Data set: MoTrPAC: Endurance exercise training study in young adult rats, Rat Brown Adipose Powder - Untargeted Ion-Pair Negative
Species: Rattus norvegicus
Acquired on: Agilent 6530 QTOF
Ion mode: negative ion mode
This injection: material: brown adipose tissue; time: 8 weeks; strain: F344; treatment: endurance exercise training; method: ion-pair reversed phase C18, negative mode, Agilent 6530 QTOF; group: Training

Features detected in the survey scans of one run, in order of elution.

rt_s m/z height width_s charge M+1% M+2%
125 452.915 3.1e3 5 - - -
125 550.890 3.0e3 18 - - -
125 722.970 2.8e3 17 - - -
125 634.956 2.6e3 19 - - -
125 590.935 2.6e3 17 - - -
125 594.935 2.4e3 15 - - -
126 61.989 4.0e3 13 - - -
126 632.955 3.9e3 17 - - -
126 644.987 2.9e3 20 - - -
126 738.954 2.5e3 16 - - -
128 395.973 2.8e3 37 - - -
128 460.014 2.6e3 8 - - -
128 524.043 2.6e3 5 - - -
128 553.977 2.5e3 18 - - -
129 338.056 1.0e4 13 - - -
129 420.059 5.9e3 12 - - -
129 442.041 3.3e3 7 - - -
129 284.051 2.6e3 12 - - -
129 347.086 2.5e3 9 - - -
130 262.070 8.6e3 11 - - -
130 531.086 2.7e3 10 - - -
130 540.109 2.6e3 9 - - -
130 296.008 2.6e3 9 - - -
130 256.095 2.5e3 14 - - -
130 453.086 2.5e3 27 - - -
130 451.079 2.4e3 11 - - -
131 360.129 3.5e3 8 - - -
131 436.074 3.0e3 20 - - -
131 476.075 2.9e3 25 - - -
131 509.105 2.8e3 9 - - -
131 513.113 2.7e3 9 - - -
131 344.072 2.4e3 10 - - -
132 491.132 6.9e3 11 1 32 -
132 427.102 5.1e3 9 - - -
132 562.205 4.9e3 9 1 48 -
132 392.152 3.2e3 8 - - -
132 570.138 2.9e3 6 - - -
132 473.061 2.8e3 19 - - -
132 500.169 2.7e3 7 - - -
132 519.129 2.7e3 9 - - -
